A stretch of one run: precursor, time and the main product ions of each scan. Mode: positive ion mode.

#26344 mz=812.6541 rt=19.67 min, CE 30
strong (>30%): 91.0542 93.0698 95.0855 102.1279 105.0700 107.0850 109.1014 119.0863 121.1014 131.0863 133.1015 135.1168 147.1174 197.0809 297.2414 325.2719 493.4263 547.4748

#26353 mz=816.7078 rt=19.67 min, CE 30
strong (>30%): 134.8948 184.0749 492.1754 776.8945

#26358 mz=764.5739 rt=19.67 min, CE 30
strong (>30%): 102.1274
medium (5-30%): 95.0859 121.1015 450.3642
weak (<5%): 88.1127 221.2036 227.8042 230.8319 366.7363

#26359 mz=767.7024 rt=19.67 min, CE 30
strong (>30%): 88.1122 102.1270 595.8801

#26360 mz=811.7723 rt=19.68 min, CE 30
strong (>30%): 102.1278 109.1018 127.0509 136.8775 184.0737

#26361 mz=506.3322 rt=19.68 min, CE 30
strong (>30%): 88.1118
medium (5-30%): 78.0722 89.9338 224.9479 237.8639 280.8362

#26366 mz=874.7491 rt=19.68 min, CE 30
strong (>30%): 95.0855 109.1011 135.1168 165.8206 184.0734 277.2154 563.5051 575.4781 589.4832

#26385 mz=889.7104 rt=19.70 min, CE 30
strong (>30%): 93.0696 95.0855 101.1189 105.0697 107.0858 109.1013 121.1008 123.1162 133.1012 149.1330 161.1332 163.1485 184.0723 571.4731 575.4902 576.5086 595.4701 604.5069

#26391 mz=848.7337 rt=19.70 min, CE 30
strong (>30%): 95.0852 109.1018 148.9539 276.7785 589.5195 603.5309

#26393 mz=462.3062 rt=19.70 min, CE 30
strong (>30%): 88.1119 102.1276
medium (5-30%): 59.0605 68.0579

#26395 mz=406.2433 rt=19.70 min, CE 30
strong (>30%): 88.1119
medium (5-30%): 52.6138 59.8594 63.6302 76.3194 99.7782 102.1278

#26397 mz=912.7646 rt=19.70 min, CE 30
strong (>30%): 106.7194 120.8137 121.1025 912.7701

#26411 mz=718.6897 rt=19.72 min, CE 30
strong (>30%): 83.0856 135.1179 209.2482 351.9389 416.1185

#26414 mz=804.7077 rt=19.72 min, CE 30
strong (>30%): 100.7687 100.7918 101.3663 117.8855 184.0733 339.4633 753.1174

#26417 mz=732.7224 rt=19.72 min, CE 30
strong (>30%): 83.3723 85.7971 89.0597 133.0860 133.1333

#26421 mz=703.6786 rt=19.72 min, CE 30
strong (>30%): 79.6066 88.1123 89.0596 222.5496 377.5309 623.0657

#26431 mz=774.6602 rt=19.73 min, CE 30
strong (>30%): 95.0851 184.0736 293.9389
medium (5-30%): 325.2783 336.7934 630.1146

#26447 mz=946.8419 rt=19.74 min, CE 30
strong (>30%): 102.1277 109.1012 121.1009 135.1179 175.1137 241.1987 261.2225 277.2181 339.2903 599.5051 601.5232 617.5494 644.4752 662.7398
medium (5-30%): 101.1000 107.0850 161.1326 338.6704

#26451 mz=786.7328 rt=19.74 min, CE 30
strong (>30%): 88.1120
medium (5-30%): 94.0852 139.8307 184.0742 321.1555 344.4278 540.0381

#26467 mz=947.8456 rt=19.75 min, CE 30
strong (>30%): 100.0745 102.1277 109.1007 232.9168 590.0336 618.5577 815.8591 824.7538 918.6047

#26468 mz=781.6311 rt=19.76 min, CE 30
strong (>30%): 781.6313
medium (5-30%): 102.1276 118.1221 184.0744 381.9464 653.1257

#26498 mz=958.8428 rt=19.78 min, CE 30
strong (>30%): 551.5052 795.5854 942.9500
medium (5-30%): 109.0374 283.7356 487.1560

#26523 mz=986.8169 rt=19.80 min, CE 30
strong (>30%): 310.3101 577.5195 578.5190 579.5303
medium (5-30%): 296.1316 311.3143 406.8639

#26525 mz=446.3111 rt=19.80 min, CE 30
strong (>30%): 88.1120 102.1277
medium (5-30%): 235.7816 282.2360

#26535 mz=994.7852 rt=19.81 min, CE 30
strong (>30%): 190.8192 310.3114 416.3778 587.5422 594.2375
medium (5-30%): 120.8902

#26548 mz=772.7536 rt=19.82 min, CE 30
strong (>30%): 88.1119
medium (5-30%): 82.2464 97.8201 170.4178 173.4058 181.3423 184.0733 235.0834

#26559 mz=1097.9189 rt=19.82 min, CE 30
strong (>30%): 603.5347
medium (5-30%): 126.0864 187.0092 228.0536 310.3095 317.8371 399.1804 477.3646 491.0778 604.5397

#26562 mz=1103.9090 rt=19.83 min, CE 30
strong (>30%): 310.3100 374.0688 779.0275

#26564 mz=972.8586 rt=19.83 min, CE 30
strong (>30%): 102.1273
medium (5-30%): 500.3784 617.5432 623.8182

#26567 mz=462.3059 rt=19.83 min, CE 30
strong (>30%): 88.1120 102.1276
medium (5-30%): 53.7072 56.6523 59.1025 60.3166 238.5742

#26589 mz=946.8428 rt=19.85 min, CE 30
strong (>30%): 102.1277 107.0859 123.1169 404.1113 417.8007 468.7163 663.4594
medium (5-30%): 371.9318

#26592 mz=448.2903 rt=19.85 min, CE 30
strong (>30%): 88.1119
medium (5-30%): 66.3370 102.1273 152.7190 334.1704

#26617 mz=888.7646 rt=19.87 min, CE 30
strong (>30%): 95.0855 109.1015 121.1011 133.1009 135.1172 149.1330 184.0734 277.2158 575.5020 577.5220 589.5013 603.5010
medium (5-30%): 600.2839

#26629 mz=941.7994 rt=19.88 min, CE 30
strong (>30%): 105.0697 107.0853 109.1006 110.9259 121.1011 133.1015 149.1351 184.0730 329.1194 603.5328 604.5406 614.2208 751.0472

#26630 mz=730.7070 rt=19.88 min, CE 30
strong (>30%): 80.8685 93.0627 106.9967 234.1970 252.0250 339.2915 607.7122 719.7176

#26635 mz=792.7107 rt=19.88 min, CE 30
strong (>30%): 177.1917 184.0734 372.8382 433.1234 534.4575 651.4291

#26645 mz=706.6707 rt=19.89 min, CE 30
strong (>30%): 88.1118 105.0783 330.1385 367.0613

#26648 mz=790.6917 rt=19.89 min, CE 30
strong (>30%): 83.0862 89.0592 95.0853 97.9807 109.1010 123.1166 184.0727 533.4586 534.4626 548.4708

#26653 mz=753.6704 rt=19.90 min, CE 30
strong (>30%): 81.0699 88.1122 95.0852 97.1014 109.1012 121.1013 184.0732 263.9869 439.3670 440.3734 466.3997 467.4017 468.4011 604.5241

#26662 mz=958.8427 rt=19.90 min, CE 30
strong (>30%): 161.8342 247.2428 315.1859 335.9027 551.5061 613.5138

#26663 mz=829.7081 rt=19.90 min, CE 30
strong (>30%): 95.0856 156.8919 183.0656 184.0742 304.8243

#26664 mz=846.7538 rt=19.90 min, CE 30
strong (>30%): 91.0255 102.1273 184.0735 192.8989 705.6774

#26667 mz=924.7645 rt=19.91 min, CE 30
strong (>30%): 924.7693
medium (5-30%): 97.1013 102.1278 109.1015 121.1012 296.0034 509.0135 589.5186 611.5147 866.2455
weak (<5%): 142.1030 143.0888 200.0485 530.3758 575.5784

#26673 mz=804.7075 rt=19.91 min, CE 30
strong (>30%): 95.0854 107.0849 109.1011 121.1012 135.1165 178.8931 184.0738 328.7159 337.9289 486.8326 507.4348 508.4512 544.4518 545.4568 547.4437 727.2850

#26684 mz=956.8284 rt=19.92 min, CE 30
strong (>30%): 121.1020 147.1173 163.1493 189.1648 287.2377 617.5518 618.5527 626.5276
medium (5-30%): 134.0818 135.1167 176.1500 288.2407 475.0238 562.7228 640.5288

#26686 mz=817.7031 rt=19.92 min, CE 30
strong (>30%): 101.7901 184.0738 311.5844

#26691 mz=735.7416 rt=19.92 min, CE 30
strong (>30%): 88.1119
medium (5-30%): 89.1153
weak (<5%): 113.1997 119.8724

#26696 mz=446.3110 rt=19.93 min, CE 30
strong (>30%): 88.1118 102.1278
medium (5-30%): 68.4607 108.2934 150.8482

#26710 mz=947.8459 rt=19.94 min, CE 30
strong (>30%): 369.7965 430.9738 604.5403 643.4691 645.4816 667.4592

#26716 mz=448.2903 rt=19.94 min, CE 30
strong (>30%): 88.1118
medium (5-30%): 102.1276 124.0317 137.1737

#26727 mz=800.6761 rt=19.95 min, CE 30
strong (>30%): 184.0737
medium (5-30%): 214.3194 280.8692 298.5869 590.2036

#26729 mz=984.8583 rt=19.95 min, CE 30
strong (>30%): 310.3102 577.5196
medium (5-30%): 109.1010 176.9616 204.2410 282.2785 296.2935 345.2582 386.9969 563.5096 578.5209 591.5385

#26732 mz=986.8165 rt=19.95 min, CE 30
strong (>30%): 121.8708 297.2987 515.0940 578.5253 579.5269 592.5320 652.7683

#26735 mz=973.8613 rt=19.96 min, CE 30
strong (>30%): 102.1275
medium (5-30%): 115.1222 144.1750 443.9301 566.5203

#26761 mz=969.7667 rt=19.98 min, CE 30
strong (>30%): 105.0698 119.0860 159.1176 164.0038 173.1318 647.5143 650.5242

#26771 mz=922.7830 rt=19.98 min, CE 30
strong (>30%): 102.1277 116.0765 207.9671 211.9065

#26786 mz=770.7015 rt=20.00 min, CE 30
strong (>30%): 184.0740 452.5005 525.7886 612.5088

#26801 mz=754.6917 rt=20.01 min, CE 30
strong (>30%): 88.1118 104.9618 184.0717 370.2568 404.1000

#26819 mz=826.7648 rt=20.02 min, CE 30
strong (>30%): 95.0854 102.1275 105.0699 119.0863 121.1013 128.9955 184.0732 313.2733 378.3397 507.4390 551.5001 589.7601

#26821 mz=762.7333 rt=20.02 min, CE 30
strong (>30%): 88.1119

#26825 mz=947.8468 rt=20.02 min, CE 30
strong (>30%): 102.1279 109.1010 353.5045 357.4703 636.1761

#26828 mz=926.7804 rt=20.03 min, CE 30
strong (>30%): 102.1276 109.1010 135.1168 339.2899 587.5044 588.5056 589.5202
medium (5-30%): 131.0867 133.1032 265.1260 437.4197 662.2391

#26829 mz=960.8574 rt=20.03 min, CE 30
strong (>30%): 102.1277 102.9417 416.0956 512.3317 613.5145 615.5364

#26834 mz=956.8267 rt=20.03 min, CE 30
strong (>30%): 109.1008 281.8247 370.1364 551.4810 598.9072 617.5476

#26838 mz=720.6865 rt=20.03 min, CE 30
strong (>30%): 85.1008 88.1121 102.1273 208.9397

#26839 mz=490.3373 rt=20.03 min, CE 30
strong (>30%): 88.1117
medium (5-30%): 63.1893 74.0962 78.8009 102.1275 108.7220

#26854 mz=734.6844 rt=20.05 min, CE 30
strong (>30%): 88.1119

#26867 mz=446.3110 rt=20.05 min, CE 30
strong (>30%): 88.1119 102.1275
medium (5-30%): 59.0606 212.8256

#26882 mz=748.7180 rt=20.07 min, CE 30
strong (>30%): 102.1274
medium (5-30%): 88.1121 100.7900 118.2108 133.6354 272.6857

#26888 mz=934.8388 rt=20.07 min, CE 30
strong (>30%): 102.1278 109.1012 121.1011 123.1169 135.1163 339.2910 589.5220 601.5320 602.5208 603.5303 616.5411 617.5515 618.5538 619.5538
medium (5-30%): 120.0243

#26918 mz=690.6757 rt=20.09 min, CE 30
strong (>30%): 88.1117 102.1277 107.1313 109.9431 245.3098 263.2353 265.8900

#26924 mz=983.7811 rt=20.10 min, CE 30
strong (>30%): 193.1589 296.2923 310.3098 575.5394 576.5500

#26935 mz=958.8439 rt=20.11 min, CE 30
strong (>30%): 155.9007 420.1046 617.5462 627.5379

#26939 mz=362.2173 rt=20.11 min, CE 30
strong (>30%): 88.1120 102.1275
medium (5-30%): 97.0648 128.1656 236.7920

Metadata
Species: Caenorhabditis elegans
Acquired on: Thermo Orbitrap ID-X Tribrid
Study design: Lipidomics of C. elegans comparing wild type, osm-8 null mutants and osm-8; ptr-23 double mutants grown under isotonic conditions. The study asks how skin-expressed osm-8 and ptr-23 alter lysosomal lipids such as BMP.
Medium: NGM plates with OP50, 51 mM NaCl
Time: day 1 adult
Material: whole worms (day 1 adults)
Genotype: wild type
Method: positive mode lipidomics, C18
Study: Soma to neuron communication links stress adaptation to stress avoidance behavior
